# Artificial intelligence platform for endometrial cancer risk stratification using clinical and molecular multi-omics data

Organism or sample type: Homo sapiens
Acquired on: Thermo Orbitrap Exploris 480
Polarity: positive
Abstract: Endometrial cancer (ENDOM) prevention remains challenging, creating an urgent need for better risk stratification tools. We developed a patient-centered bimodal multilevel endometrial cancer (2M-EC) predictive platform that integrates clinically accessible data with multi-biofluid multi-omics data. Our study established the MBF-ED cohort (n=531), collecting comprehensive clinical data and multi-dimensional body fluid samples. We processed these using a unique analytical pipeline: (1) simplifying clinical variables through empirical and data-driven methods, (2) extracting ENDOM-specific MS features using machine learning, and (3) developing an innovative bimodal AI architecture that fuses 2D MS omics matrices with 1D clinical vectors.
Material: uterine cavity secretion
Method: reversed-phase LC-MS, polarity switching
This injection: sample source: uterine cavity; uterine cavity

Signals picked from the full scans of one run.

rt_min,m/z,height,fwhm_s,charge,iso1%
4.02,733.227,1.8e6,4,-,-
4.02,641.575,1.8e6,5,-,-
4.02,854.930,1.8e6,3,3,140
4.02,1001.695,1.5e6,3,-,-
4.02,707.502,1.4e6,4,-,-
4.02,78.930,1.3e6,4,-,-
4.02,834.245,1.3e6,4,3,100
4.02,831.412,1.2e6,5,3,212
4.02,707.361,1.2e6,4,-,-
4.02,1008.885,1.1e6,3,-,-
4.02,734.347,1.1e6,4,2,64
4.02,990.300,1.1e6,5,-,-
4.02,618.816,1.1e6,5,-,-
4.02,820.586,1.0e6,5,3,77
4.02,1004.888,1.0e6,5,-,-
4.02,619.692,9.9e5,4,-,-
4.02,1025.513,9.8e5,7,-,-
4.02,1009.087,9.2e5,3,-,-
4.02,837.075,9.1e5,4,-,-
4.02,990.703,8.7e5,4,-,-
4.02,641.324,8.5e5,3,-,-
4.02,1003.886,8.0e5,4,-,-
4.02,661.344,7.9e5,4,-,-
4.02,78.850,7.8e5,3,-,-
4.02,715.646,7.3e5,6,-,-
4.02,845.093,7.2e5,7,-,-
4.02,703.360,7.2e5,4,-,-
4.02,679.348,6.9e5,4,-,-
4.02,733.515,6.9e5,6,-,-
4.02,825.586,6.0e5,5,-,-
4.02,707.217,5.5e5,5,-,-
4.02,984.501,5.2e5,4,-,-
4.03,997.700,8.7e6,5,1,44
4.03,998.301,8.7e6,4,-,-
4.03,79.018,6.1e6,69,-,-
4.03,717.864,5.7e6,3,2,61
4.03,998.502,5.4e6,4,-,-
4.03,619.318,4.9e6,3,-,-
4.03,695.214,4.3e6,4,-,-
4.03,619.067,3.7e6,4,-,-
4.03,717.613,3.6e6,3,2,117
4.03,618.942,3.5e6,4,2,66
4.03,1002.498,3.5e6,5,-,-
4.03,344.059,3.5e6,57,1,13
4.03,1001.094,3.5e6,4,1,62
4.03,695.358,3.4e6,4,-,-
4.03,574.694,3.3e6,3,-,-
4.03,574.493,3.2e6,3,-,-
4.03,997.500,3.1e6,4,-,-
4.03,78.882,3.0e6,4,-,-
4.03,92.010,2.9e6,4,-,-
4.03,82.537,2.8e6,97,-,-
4.03,70.013,2.8e6,65,-,-
4.03,92.029,2.8e6,4,-,-
4.03,110.390,2.7e6,5,-,-
4.03,110.412,2.5e6,3,-,-
4.03,91.992,2.4e6,4,-,-
4.03,92.048,2.1e6,5,-,-
4.03,110.368,2.0e6,5,-,-
4.03,676.637,1.9e6,3,-,-
4.03,110.435,1.8e6,5,-,-
4.03,88.023,1.8e6,64,-,-
4.03,574.894,1.8e6,3,-,-
4.03,810.581,1.7e6,5,-,-
4.03,831.584,1.6e6,3,3,150
4.03,1025.715,1.6e6,4,1,46
4.03,1004.087,1.6e6,5,1,46
4.03,839.929,1.5e6,4,-,-
4.03,641.825,1.3e6,5,-,-
4.03,1007.711,1.3e6,3,-,-
4.03,676.350,1.3e6,5,-,-
4.03,92.066,1.3e6,4,-,-
4.03,732.941,1.1e6,4,-,-
4.03,110.457,1.1e6,5,-,-
4.03,541.283,1.1e6,3,-,-
4.03,839.762,1.1e6,4,2,76
4.03,832.419,1.1e6,4,-,-
4.03,820.753,1.1e6,5,-,-
4.03,699.784,1.1e6,3,-,-
4.03,834.413,1.0e6,5,2,89
4.03,810.414,9.9e5,6,3,175
4.03,91.973,9.3e5,4,-,-
4.03,707.645,9.2e5,4,-,-
4.03,825.418,8.9e5,6,-,-
4.03,630.323,8.8e5,5,-,-
4.03,220.058,8.5e5,4,-,-
4.03,110.345,8.1e5,3,-,-
4.03,92.085,8.0e5,4,-,-
4.03,703.645,6.6e5,4,-,-
4.03,110.479,6.4e5,3,-,-
4.03,633.948,6.2e5,5,-,-
4.03,699.501,5.7e5,3,-,-
4.04,198.076,7.2e6,4,-,-
4.04,536.327,3.4e6,4,1,26
4.04,1026.116,2.6e6,5,-,-
4.04,956.817,2.5e6,3,-,-
4.04,90.526,2.0e6,46,-,-
4.04,733.371,2.0e6,5,-,-
4.04,957.150,1.9e6,4,-,-
4.04,574.292,1.8e6,5,-,-
